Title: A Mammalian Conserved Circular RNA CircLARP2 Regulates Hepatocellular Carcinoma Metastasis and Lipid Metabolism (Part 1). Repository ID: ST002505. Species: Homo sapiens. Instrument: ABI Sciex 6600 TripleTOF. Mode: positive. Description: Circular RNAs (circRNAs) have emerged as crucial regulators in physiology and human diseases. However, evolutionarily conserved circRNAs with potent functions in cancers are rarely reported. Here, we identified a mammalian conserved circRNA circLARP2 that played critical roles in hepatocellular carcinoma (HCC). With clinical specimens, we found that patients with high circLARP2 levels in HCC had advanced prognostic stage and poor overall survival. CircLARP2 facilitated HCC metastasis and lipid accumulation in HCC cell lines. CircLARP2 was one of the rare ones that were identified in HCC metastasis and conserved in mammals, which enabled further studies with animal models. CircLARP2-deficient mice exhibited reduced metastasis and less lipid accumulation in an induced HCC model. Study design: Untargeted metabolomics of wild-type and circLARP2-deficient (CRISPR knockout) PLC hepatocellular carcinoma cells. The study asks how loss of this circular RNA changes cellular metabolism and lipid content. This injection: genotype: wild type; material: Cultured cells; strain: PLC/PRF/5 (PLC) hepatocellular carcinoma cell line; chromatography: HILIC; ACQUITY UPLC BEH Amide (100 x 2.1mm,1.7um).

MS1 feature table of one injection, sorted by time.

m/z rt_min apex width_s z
590.989 5.43 2.4e3 16 -
526.986 5.44 1.9e4 18 -
743.978 5.44 1.5e4 8 2
825.976 5.44 1.4e4 8 1
776.989 5.44 9.2e3 11 1
919.956 5.44 7.6e3 8 -
1042.957 5.44 7.6e3 6 -
1001.959 5.44 7.4e3 5 -
878.956 5.44 6.8e3 7 -
1136.947 5.44 6.6e3 8 1
950.980 5.44 6.6e3 13 1
1083.964 5.44 6.3e3 6 1
868.982 5.44 6.3e3 10 -
226.046 5.44 5.2e3 9 -
282.979 5.44 5.1e3 11 -
882.951 5.44 4.9e3 7 -
920.460 5.44 4.1e3 5 -
964.950 5.44 3.9e3 7 1
1072.483 5.44 3.4e3 9 -
874.962 5.44 3.0e3 5 -
204.968 5.44 3.0e3 7 -
1165.966 5.44 2.9e3 9 2
696.987 5.44 2.8e3 10 -
579.967 5.45 1.7e4 7 -
661.970 5.45 1.4e4 7 2
890.935 5.45 1.3e4 6 1
837.958 5.45 8.2e3 7 1
1054.945 5.45 8.0e3 8 1
621.466 5.45 8.0e3 5 -
960.961 5.45 7.7e3 5 -
796.955 5.45 7.5e3 7 1
120.966 5.45 7.2e3 13 -
878.967 5.45 6.7e3 7 -
785.477 5.45 6.6e3 7 -
457.965 5.45 5.7e3 11 -
266.112 5.45 5.7e3 11 -
1042.964 5.45 4.9e3 7 2
1124.963 5.45 4.9e3 8 -
833.964 5.45 4.4e3 3 1
575.976 5.45 3.8e3 5 -
233.171 5.45 3.8e3 6 -
931.940 5.45 3.7e3 5 -
508.987 5.45 3.7e3 11 -
879.459 5.45 3.4e3 5 -
636.946 5.45 3.2e3 7 -
838.459 5.45 3.2e3 5 2
1177.945 5.45 3.1e3 5 -
1002.465 5.45 3.0e3 6 -
490.962 5.45 2.8e3 5 -
801.971 5.45 2.5e3 7 -
972.941 5.46 9.9e3 7 1
714.953 5.46 8.1e3 5 1
755.960 5.46 6.9e3 4 -
390.990 5.46 5.5e3 11 -
472.994 5.46 5.4e3 16 -
1013.940 5.46 3.3e3 5 -
742.965 5.46 3.0e3 7 -
756.465 5.46 2.7e3 5 -
1128.964 5.46 2.6e3 9 -
181.007 5.46 2.6e3 11 -
674.447 5.46 2.4e3 5 -
657.978 5.46 2.4e3 7 -
1095.954 5.46 2.4e3 7 -
592.449 5.46 2.3e3 4 -
808.933 5.47 1.7e4 6 1
890.941 5.47 1.4e4 7 1
673.949 5.47 8.7e3 7 -
755.952 5.47 7.8e3 7 -
497.967 5.47 7.6e3 7 -
144.046 5.47 5.9e3 13 -
767.936 5.47 4.4e3 5 -
580.468 5.47 4.2e3 6 -
539.468 5.47 3.7e3 7 -
800.946 5.47 3.6e3 7 -
718.942 5.47 3.3e3 7 -
660.959 5.47 3.3e3 7 -
984.921 5.47 3.1e3 4 -
751.959 5.47 3.0e3 5 -
715.462 5.47 2.9e3 5 -
472.939 5.47 2.8e3 7 -
254.980 5.47 2.6e3 7 -
340.069 5.47 2.6e3 11 -
644.930 5.48 2.0e4 5 1
726.931 5.48 1.9e4 6 1
562.927 5.48 1.5e4 5 1
144.984 5.48 1.4e4 12 -
632.950 5.48 8.6e3 5 -
591.946 5.48 8.4e3 6 -
366.973 5.48 7.6e3 15 1
550.948 5.48 6.6e3 5 -
509.946 5.48 5.9e3 6 -
414.952 5.48 5.7e3 6 -
546.953 5.48 5.5e3 5 -
685.931 5.48 4.4e3 4 -
603.928 5.48 3.9e3 5 -
710.955 5.48 3.4e3 6 -
301.138 5.48 3.0e3 12 -
902.917 5.48 2.9e3 3 -
262.981 5.48 2.8e3 12 -
763.943 5.48 2.3e3 4 -
192.100 5.49 2.1e4 4 1
208.072 5.49 1.2e4 4 -
480.925 5.49 1.1e4 5 -
250.948 5.49 8.7e3 5 -
496.957 5.49 8.7e3 5 -
398.922 5.49 8.4e3 4 -
332.951 5.49 7.4e3 7 -
578.957 5.49 6.9e3 6 -
144.926 5.49 6.8e3 6 -
316.919 5.49 6.3e3 5 -
308.932 5.49 5.5e3 6 -
832.897 5.49 5.5e3 4 -
120.101 5.49 4.9e3 18 -
668.889 5.49 4.6e3 4 -
344.982 5.49 4.3e3 4 -
554.940 5.49 4.3e3 7 -
750.890 5.49 4.3e3 3 -
521.923 5.49 3.9e3 3 -
628.957 5.49 3.7e3 5 -
586.889 5.49 3.3e3 3 -
587.955 5.49 2.6e3 4 -
602.921 5.49 2.5e3 4 -
317.996 5.51 5.5e3 3 -
153.989 5.51 2.8e3 4 -
340.034 5.52 1.3e4 3 -
602.079 5.52 9.6e3 6 -
170.116 5.52 7.8e3 6 -
286.989 5.52 6.6e3 3 -
420.981 5.52 5.9e3 3 -
708.042 5.52 5.5e3 3 -
321.985 5.53 2.2e4 4 -
256.014 5.53 1.6e4 4 -
631.110 5.53 1.5e4 2 -
216.021 5.53 1.2e4 3 -
149.992 5.53 1.1e4 4 -
520.082 5.53 1.1e4 3 -
338.981 5.53 6.5e3 4 -
380.026 5.53 5.6e3 4 -
279.974 5.53 4.3e3 3 -
565.080 5.53 3.6e3 2 -
265.009 5.53 3.5e3 4 -
660.134 5.54 2.0e4 3 -
549.108 5.54 1.6e4 3 -
438.079 5.54 1.5e4 3 -
368.008 5.54 1.4e4 4 -
594.104 5.54 6.8e3 2 -
389.990 5.54 6.2e3 3 -
376.045 5.54 5.7e3 2 -
742.142 5.54 5.5e3 3 -
174.011 5.54 5.0e3 3 -
213.015 5.54 4.9e3 5 -
97.027 5.54 4.6e3 4 -
483.076 5.54 4.4e3 2 -
119.009 5.54 4.1e3 4 -
367.043 5.54 3.7e3 5 -
225.122 5.54 3.3e3 4 -
142.946 5.54 3.3e3 3 -
272.953 5.54 3.0e3 4 -
502.029 5.54 3.0e3 3 -
766.096 5.54 2.8e3 4 -
731.181 5.56 2.1e4 3 1
479.035 5.56 1.4e4 3 -
414.070 5.56 1.0e4 2 -
618.122 5.56 7.3e3 2 -
621.160 5.56 5.8e3 4 -
203.139 5.56 3.8e3 4 -
478.069 5.56 3.5e3 5 -
593.168 5.57 1.9e4 4 1
662.175 5.57 1.5e4 3 -
152.020 5.57 8.3e3 8 -
303.041 5.57 5.8e3 6 -
591.125 5.57 5.5e3 4 -
504.057 5.57 4.8e3 5 -
302.062 5.57 4.8e3 4 -
376.113 5.57 4.1e3 3 -
521.052 5.57 4.0e3 4 -
615.087 5.57 3.6e3 4 -
531.108 5.57 3.6e3 3 -
309.047 5.58 1.3e4 7 1
388.047 5.58 9.0e3 3 -
410.026 5.58 8.0e3 3 -
420.076 5.58 6.6e3 4 -
716.130 5.58 5.7e3 3 1
514.087 5.58 4.6e3 6 -
546.081 5.58 4.2e3 5 -
522.117 5.58 3.9e3 7 -
820.191 5.58 3.5e3 4 1
573.126 5.58 3.4e3 3 -
675.168 5.58 3.2e3 4 -
657.113 5.58 3.1e3 4 -
633.147 5.58 2.7e3 5 -
323.082 5.59 1.0e4 6 1
569.245 5.59 6.0e3 5 1
462.099 5.59 5.4e3 4 -
115.048 5.59 5.3e3 4 -
588.103 5.59 5.0e3 5 1
265.089 5.59 3.6e3 4 -
330.138 5.59 3.5e3 5 -
347.063 5.59 3.3e3 5 -
295.102 5.59 2.6e3 6 -
